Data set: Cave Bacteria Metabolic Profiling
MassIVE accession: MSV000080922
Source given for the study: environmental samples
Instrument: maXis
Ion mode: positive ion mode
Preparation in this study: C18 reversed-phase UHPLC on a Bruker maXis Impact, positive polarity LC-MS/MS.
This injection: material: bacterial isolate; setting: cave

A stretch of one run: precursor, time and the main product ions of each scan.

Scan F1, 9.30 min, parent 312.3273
Product m/z | intensity
---: | ---:
98.987 | 8
165.059 | 7
186.113 | 9
200.119 | 8
200.201 | 7
203.133 | 7
256.265 | 10
265.185 | 8
310.114 | 8
312.326 | 100

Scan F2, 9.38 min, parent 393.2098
Product m/z | intensity
---: | ---:
101.058 | 8
113.086 | 7
136.076 | 6
149.022 | 9
158.082 | 12
311.224 | 7
313.258 | 6
391.240 | 9
391.283 | 10
393.209 | 100

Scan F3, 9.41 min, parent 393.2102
Product m/z | intensity
---: | ---:
110.105 | 10
134.115 | 12
150.050 | 11
165.084 | 10
169.100 | 12
254.106 | 16
347.219 | 11
349.203 | 11
349.227 | 15
393.210 | 100

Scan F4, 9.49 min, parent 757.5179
Product m/z | intensity
---: | ---:
117.095 | 9
192.176 | 7
225.050 | 8
254.096 | 9
315.256 | 9
437.654 | 7
592.197 | 7
621.409 | 9
716.044 | 7
757.518 | 100

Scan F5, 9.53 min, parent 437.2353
Product m/z | intensity
---: | ---:
130.051 | 6
149.024 | 12
172.100 | 7
184.886 | 6
202.901 | 6
216.020 | 6
297.064 | 6
328.115 | 6
430.349 | 6
437.235 | 100

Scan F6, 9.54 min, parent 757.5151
Product m/z | intensity
---: | ---:
158.090 | 8
159.142 | 7
172.109 | 7
229.118 | 7
284.813 | 13
302.215 | 7
389.453 | 8
546.358 | 8
674.650 | 8
757.515 | 100

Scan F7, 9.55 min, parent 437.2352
Product m/z | intensity
---: | ---:
95.085 | 6
149.025 | 9
165.015 | 6
165.127 | 6
167.054 | 6
186.121 | 6
268.115 | 6
284.827 | 7
301.168 | 6
437.233 | 100

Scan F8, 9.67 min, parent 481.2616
Product m/z | intensity
---: | ---:
105.078 | 6
145.903 | 7
170.164 | 7
172.104 | 10
182.166 | 6
254.108 | 8
265.187 | 6
452.270 | 6
479.246 | 8
481.260 | 100

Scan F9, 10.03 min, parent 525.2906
Product m/z | intensity
---: | ---:
135.080 | 10
159.096 | 12
172.102 | 11
173.093 | 13
190.904 | 15
197.096 | 10
359.192 | 10
419.442 | 14
523.404 | 13
525.287 | 100

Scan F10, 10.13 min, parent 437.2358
Product m/z | intensity
---: | ---:
81.074 | 5
97.097 | 6
98.988 | 12
109.103 | 6
173.106 | 5
184.897 | 5
186.116 | 8
389.376 | 5
435.218 | 11
437.235 | 100

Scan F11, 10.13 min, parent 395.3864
Product m/z | intensity
---: | ---:
87.031 | 3
133.089 | 4
134.097 | 78
135.099 | 13
251.166 | 8
322.143 | 4
322.251 | 100
323.257 | 46
324.261 | 12
393.210 | 13

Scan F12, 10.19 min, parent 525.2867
Product m/z | intensity
---: | ---:
91.054 | 9
172.098 | 8
190.904 | 12
245.221 | 12
247.177 | 9
247.208 | 8
289.257 | 9
374.171 | 9
523.273 | 12
525.289 | 100

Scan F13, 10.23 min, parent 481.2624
Product m/z | intensity
---: | ---:
123.116 | 7
171.919 | 7
173.104 | 7
204.143 | 7
207.139 | 7
287.158 | 8
345.190 | 7
394.274 | 8
479.254 | 11
481.262 | 100

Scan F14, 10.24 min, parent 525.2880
Product m/z | intensity
---: | ---:
93.074 | 10
113.080 | 8
145.102 | 8
172.096 | 13
190.903 | 11
389.799 | 9
431.266 | 8
442.429 | 8
455.328 | 8
525.286 | 100

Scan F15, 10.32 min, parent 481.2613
Product m/z | intensity
---: | ---:
91.062 | 8
93.070 | 8
120.987 | 10
171.115 | 8
172.096 | 9
194.099 | 8
195.145 | 8
213.998 | 8
343.224 | 13
481.264 | 100

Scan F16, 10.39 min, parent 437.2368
Product m/z | intensity
---: | ---:
89.102 | 12
95.090 | 15
170.972 | 14
172.097 | 16
254.275 | 12
299.361 | 12
368.239 | 12
435.217 | 14
435.313 | 14
437.236 | 100

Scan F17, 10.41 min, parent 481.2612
Product m/z | intensity
---: | ---:
95.087 | 11
111.112 | 10
154.161 | 10
252.929 | 11
254.101 | 14
260.891 | 10
375.044 | 10
435.362 | 11
479.191 | 10
481.264 | 100

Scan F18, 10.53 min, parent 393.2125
Product m/z | intensity
---: | ---:
111.119 | 12
133.092 | 12
134.102 | 21
150.125 | 20
153.023 | 12
162.140 | 12
174.932 | 15
284.291 | 12
320.159 | 15
393.211 | 100

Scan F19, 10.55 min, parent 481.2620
Product m/z | intensity
---: | ---:
83.049 | 9
118.972 | 8
179.177 | 9
184.076 | 10
254.107 | 10
295.141 | 8
433.406 | 9
471.882 | 11
479.241 | 11
481.262 | 100

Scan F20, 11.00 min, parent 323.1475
Product m/z | intensity
---: | ---:
85.029 | 17
150.096 | 14
172.100 | 21
230.867 | 18
233.895 | 19
238.879 | 15
251.128 | 15
252.140 | 15
254.154 | 15
323.146 | 100

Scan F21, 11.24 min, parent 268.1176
Product m/z | intensity
---: | ---:
57.050 | 14
86.062 | 15
87.047 | 50
101.060 | 100
107.050 | 12
112.083 | 14
126.091 | 12
127.982 | 12
172.100 | 38
186.113 | 64

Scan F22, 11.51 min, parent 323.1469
Product m/z | intensity
---: | ---:
172.099 | 47
192.879 | 15
215.891 | 21
233.900 | 26
251.125 | 17
251.910 | 17
255.064 | 17
283.140 | 16
321.213 | 21
323.147 | 100

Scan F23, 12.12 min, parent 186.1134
Product m/z | intensity
---: | ---:
98.962 | 33
99.969 | 7
100.958 | 14
101.060 | 14
116.972 | 100
117.980 | 21
118.967 | 41
120.965 | 9
126.968 | 41
128.964 | 19

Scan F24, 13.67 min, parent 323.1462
Product m/z | intensity
---: | ---:
86.060 | 13
172.097 | 48
172.126 | 13
184.980 | 14
210.889 | 20
215.890 | 20
251.127 | 28
251.904 | 18
308.032 | 16
323.147 | 100
